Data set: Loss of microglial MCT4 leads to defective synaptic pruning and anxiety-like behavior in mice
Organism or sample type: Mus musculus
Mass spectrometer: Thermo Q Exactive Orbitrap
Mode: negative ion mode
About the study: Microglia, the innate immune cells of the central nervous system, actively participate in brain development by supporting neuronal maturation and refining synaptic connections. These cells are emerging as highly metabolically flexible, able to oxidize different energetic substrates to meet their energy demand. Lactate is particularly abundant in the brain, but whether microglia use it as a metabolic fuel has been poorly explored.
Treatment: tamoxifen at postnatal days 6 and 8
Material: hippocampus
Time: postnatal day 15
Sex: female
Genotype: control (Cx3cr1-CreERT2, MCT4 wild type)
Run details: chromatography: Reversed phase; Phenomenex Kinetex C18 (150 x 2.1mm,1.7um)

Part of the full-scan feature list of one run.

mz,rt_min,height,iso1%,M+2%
152.926,1.01,1.6e4,-,-
362.050,1.01,1.3e4,-,-
180.921,1.01,1.1e4,-,-
118.040,1.01,1.0e4,-,-
166.061,1.01,9.6e3,-,-
164.045,1.01,9.0e3,-,-
184.937,1.01,8.3e3,-,-
151.050,1.01,8.2e3,-,-
131.035,1.01,6.6e3,-,-
192.919,1.01,6.6e3,-,-
230.904,1.01,5.9e3,-,-
202.003,1.01,5.7e3,-,-
116.024,1.01,5.5e3,-,-
162.066,1.01,5.5e3,-,-
171.897,1.01,4.7e3,-,-
222.914,1.01,4.4e3,-,-
134.972,1.02,4.4e4,-,-
107.043,1.02,1.3e4,-,-
157.061,1.02,9.3e3,-,-
320.092,1.02,7.6e3,-,-
214.896,1.02,6.6e3,-,-
67.029,1.02,6.3e3,-,-
244.982,1.02,5.5e3,-,-
126.055,1.02,5.3e3,-,-
135.019,1.03,5.6e3,-,-
232.978,1.03,5.0e3,-,-
244.013,1.04,3.9e3,-,-
76.002,1.05,7.3e3,-,-
121.051,1.05,5.9e3,-,-
91.029,1.06,8.1e4,-,-
110.034,1.06,3.0e4,-,-
112.039,1.06,1.2e4,-,-
126.029,1.06,9.1e3,-,-
79.029,1.06,7.0e3,-,-
141.066,1.06,6.1e3,-,-
226.948,1.06,5.3e3,-,-
241.083,1.06,5.3e3,-,-
96.971,1.06,5.0e3,-,-
190.930,1.06,4.7e3,-,-
162.980,1.06,4.6e3,-,-
153.029,1.06,4.4e3,-,-
166.930,1.06,4.2e3,-,-
130.094,1.06,4.0e3,-,-
92.024,1.06,8.0e4,5,13
82.028,1.06,7.1e4,-,-
107.024,1.06,4.6e4,-,-
76.968,1.06,4.2e4,-,-
124.050,1.06,4.2e4,-,-
125.034,1.06,3.9e4,-,-
108.019,1.06,3.2e4,-,-
365.135,1.06,2.1e4,21,-
96.008,1.06,1.9e4,-,-
105.044,1.06,1.7e4,-,-
140.045,1.06,1.7e4,-,-
169.061,1.06,1.4e4,-,-
93.008,1.06,1.2e4,-,-
73.039,1.06,1.1e4,-,-
152.045,1.06,1.0e4,-,-
84.019,1.06,9.7e3,-,-
163.061,1.06,7.9e3,-,-
226.927,1.06,7.1e3,-,-
110.043,1.06,7.1e3,-,-
94.976,1.06,6.5e3,-,-
266.089,1.06,5.9e3,-,-
126.018,1.06,5.7e3,-,-
99.027,1.06,5.3e3,-,-
160.050,1.06,4.0e3,-,-
175.958,1.06,3.8e3,-,-
136.050,1.07,3.8e4,-,-
156.942,1.07,1.9e4,-,-
130.040,1.07,1.6e4,-,-
135.893,1.07,1.4e4,-,-
110.023,1.07,1.0e4,-,-
133.051,1.07,7.6e3,-,-
178.061,1.07,7.3e3,-,-
220.929,1.07,7.3e3,-,-
69.016,1.07,7.2e3,-,-
133.039,1.07,6.4e3,-,-
118.941,1.07,5.5e3,-,-
155.106,1.07,5.1e3,-,-
178.965,1.07,4.4e3,-,-
94.040,1.07,3.9e3,-,-
150.937,1.08,2.6e4,-,-
240.943,1.08,1.4e4,-,-
143.045,1.08,1.2e4,-,-
164.968,1.08,8.2e3,-,-
146.035,1.08,5.8e3,-,-
248.924,1.08,5.7e3,-,-
154.904,1.08,5.0e3,-,-
158.958,1.08,4.6e3,-,-
147.963,1.08,4.3e3,-,-
241.059,1.08,4.1e3,-,-
185.081,1.08,3.9e3,-,-
222.014,1.08,3.5e3,-,-
138.066,1.09,1.0e4,-,-
192.948,1.09,6.3e3,-,-
256.910,1.09,4.3e3,-,-
156.920,1.10,9.5e3,-,-
99.055,1.10,4.7e3,-,-
237.974,1.10,3.9e3,-,-
